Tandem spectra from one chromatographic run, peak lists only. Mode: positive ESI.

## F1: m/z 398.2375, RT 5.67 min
strong (>30%): 398.237
medium (5-30%): 283.248 396.162
weak (<5%): 251.136 285.238 297.262 309.189

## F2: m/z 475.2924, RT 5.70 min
strong (>30%): 251.030 307.097 363.162
medium (5-30%): 252.033 308.101 364.166
weak (<5%): 311.280 419.229

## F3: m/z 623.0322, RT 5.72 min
strong (>30%): 477.984 540.004 558.014 623.031
medium (5-30%): 289.929 331.944 351.949 393.963 413.971 415.966 455.983 457.979 475.990 541.007
weak (<5%): 287.934 329.947 333.936 373.957 478.988

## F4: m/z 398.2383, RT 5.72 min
strong (>30%): 398.239
medium (5-30%): 283.250 297.266

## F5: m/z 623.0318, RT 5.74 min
strong (>30%): 477.985 540.003 558.014 623.032
medium (5-30%): 289.929 331.943 351.949 393.964 395.959 413.970 415.966 455.982 457.978 475.989 541.005
weak (<5%): 125.963 269.921 333.940 353.947 373.955 478.982

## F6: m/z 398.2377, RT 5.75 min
strong (>30%): 398.236
medium (5-30%): 116.041 120.051 283.251

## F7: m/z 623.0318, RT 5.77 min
strong (>30%): 477.985 540.004 558.015 623.032
medium (5-30%): 269.921 289.930 331.944 351.950 353.945 393.963 413.970 415.966 455.983 457.980 475.989 541.005
weak (<5%): 287.935 290.914 391.967

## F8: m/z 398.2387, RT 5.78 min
strong (>30%): 283.247 398.239
medium (5-30%): 242.132 297.262

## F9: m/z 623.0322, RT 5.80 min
strong (>30%): 477.985 540.004 558.015 623.032
medium (5-30%): 289.929 331.942 351.952 393.963 413.971 415.965 455.983 457.979 475.989 541.006
weak (<5%): 290.915 349.955 353.946 373.957

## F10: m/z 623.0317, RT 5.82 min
strong (>30%): 477.985 540.004 558.015 623.032
medium (5-30%): 269.923 289.929 331.943 333.937 351.950 393.964 413.970 415.966 455.982 457.978 475.991 541.007
weak (<5%): 247.915 287.935 290.914 311.936 329.947 353.948 373.956 478.984

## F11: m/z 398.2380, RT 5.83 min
strong (>30%): 311.282
medium (5-30%): 120.051 283.253 312.284 398.240

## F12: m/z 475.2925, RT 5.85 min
strong (>30%): 251.030 307.097 363.163
medium (5-30%): 229.133 252.032 308.102 364.165
weak (<5%): 269.044

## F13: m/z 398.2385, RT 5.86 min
strong (>30%): 311.282
medium (5-30%): 120.053 312.286 398.238

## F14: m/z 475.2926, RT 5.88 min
strong (>30%): 251.030 307.097 363.164
medium (5-30%): 229.136 252.033 308.099 364.164 419.224
weak (<5%): 174.991 311.281

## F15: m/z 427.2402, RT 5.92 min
strong (>30%): 311.282
medium (5-30%): 312.285 427.237

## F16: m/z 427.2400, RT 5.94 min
strong (>30%): 311.282
medium (5-30%): 146.091 312.285
weak (<5%): 215.119

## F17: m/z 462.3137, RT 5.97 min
strong (>30%): 462.315
medium (5-30%): 350.190 351.178 459.346
weak (<5%): 223.135

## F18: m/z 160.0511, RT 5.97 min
strong (>30%): 130.036
medium (5-30%): 115.021 117.026 132.051 142.038 143.046 160.049
weak (<5%): 120.023

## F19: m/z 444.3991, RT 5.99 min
strong (>30%): 311.283
medium (5-30%): 312.286 325.298 444.401

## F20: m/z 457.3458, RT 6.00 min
strong (>30%): 457.345
weak (<5%): 299.248

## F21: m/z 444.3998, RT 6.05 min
strong (>30%): 311.282
medium (5-30%): 312.287 325.300 444.399

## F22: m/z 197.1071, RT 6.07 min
strong (>30%): 98.027 124.083 154.047
medium (5-30%): 70.027 72.043 100.044 107.018 111.999 121.046 137.043 141.110 153.039 169.108 195.092 197.107

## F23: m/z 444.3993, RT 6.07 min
strong (>30%): 311.283
medium (5-30%): 312.286 325.298 444.399

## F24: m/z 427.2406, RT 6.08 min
strong (>30%): 311.283
medium (5-30%): 139.095 215.117 312.286 315.108 427.239
weak (<5%): 109.069 167.078 316.114

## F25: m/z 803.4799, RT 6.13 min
strong (>30%): 803.481
weak (<5%): 171.041 344.169 418.157 509.454 641.423 800.972

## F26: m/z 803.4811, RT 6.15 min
strong (>30%): 803.480
weak (<5%): 211.187 244.114 557.294 801.422

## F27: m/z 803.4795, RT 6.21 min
strong (>30%): 803.484
medium (5-30%): 509.462
weak (<5%): 198.953 641.418

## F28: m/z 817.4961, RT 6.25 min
strong (>30%): 817.496
weak (<5%): 229.140 299.242 437.190 655.435 815.328

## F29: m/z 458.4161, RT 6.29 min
strong (>30%): 339.316 340.320
medium (5-30%): 458.415

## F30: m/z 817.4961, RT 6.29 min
strong (>30%): 817.496
weak (<5%): 437.182 815.380 815.563

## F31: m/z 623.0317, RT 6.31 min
strong (>30%): 477.985 540.004 558.016 623.032
medium (5-30%): 269.921 289.930 290.915 329.948 331.942 351.950 353.945 373.954 393.963 413.971 415.967 455.982 457.980 475.990 541.006
weak (<5%): 287.933 291.925 333.938 478.978

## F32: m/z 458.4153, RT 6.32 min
strong (>30%): 339.316
medium (5-30%): 340.318 458.415

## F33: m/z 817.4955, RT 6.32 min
strong (>30%): 817.498
weak (<5%): 70.028 299.248

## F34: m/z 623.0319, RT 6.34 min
strong (>30%): 477.985 540.004 558.015 623.032
medium (5-30%): 289.930 290.914 331.943 351.950 353.946 373.955 393.964 413.971 415.966 455.982 457.981 475.990 541.005
weak (<5%): 125.962 269.923 287.934 291.926 329.947 333.937 478.981

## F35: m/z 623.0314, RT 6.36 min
strong (>30%): 477.986 540.004 558.015 623.032
medium (5-30%): 269.922 289.930 291.925 331.943 351.950 373.956 393.963 413.970 415.965 455.982 457.981 475.989 541.006
weak (<5%): 287.933 290.915 329.947 333.938 353.946

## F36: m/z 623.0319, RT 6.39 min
strong (>30%): 477.985 540.004 558.015 623.031
medium (5-30%): 269.921 287.935 289.929 290.915 331.943 351.949 353.947 393.964 395.959 413.971 415.966 455.984 457.978 475.989 541.006
weak (<5%): 333.939

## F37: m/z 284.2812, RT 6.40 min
strong (>30%): 284.281
medium (5-30%): 102.060 116.077
weak (<5%): 110.040

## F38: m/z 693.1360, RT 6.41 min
strong (>30%): 311.283 523.468 551.504 675.129 693.136
medium (5-30%): 95.052 111.087 125.104 151.120 299.246 312.284 524.473 549.482 552.505 593.552 676.128 677.130 678.126 691.427
weak (<5%): 109.070 123.085 137.105 225.200 550.483

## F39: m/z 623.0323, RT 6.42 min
strong (>30%): 477.986 540.004 558.016 623.032
medium (5-30%): 269.922 287.934 289.930 290.914 331.942 351.951 353.945 393.963 413.969 415.965 455.982 457.979 475.990 541.005
weak (<5%): 125.963 291.926 309.940 333.938 478.983

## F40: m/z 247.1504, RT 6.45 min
strong (>30%): 124.058
medium (5-30%): 98.028 107.029 120.050 148.061 154.050 165.089
weak (<5%): 125.045 125.059 189.091 245.109

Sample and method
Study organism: Skin microbe isolates
Acquired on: impact HD
Study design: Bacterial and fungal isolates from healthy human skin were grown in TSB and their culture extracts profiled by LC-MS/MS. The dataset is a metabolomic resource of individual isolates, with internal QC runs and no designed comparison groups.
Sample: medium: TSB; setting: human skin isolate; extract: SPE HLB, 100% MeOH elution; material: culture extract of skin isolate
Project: Human Skin Microbiome Isolates
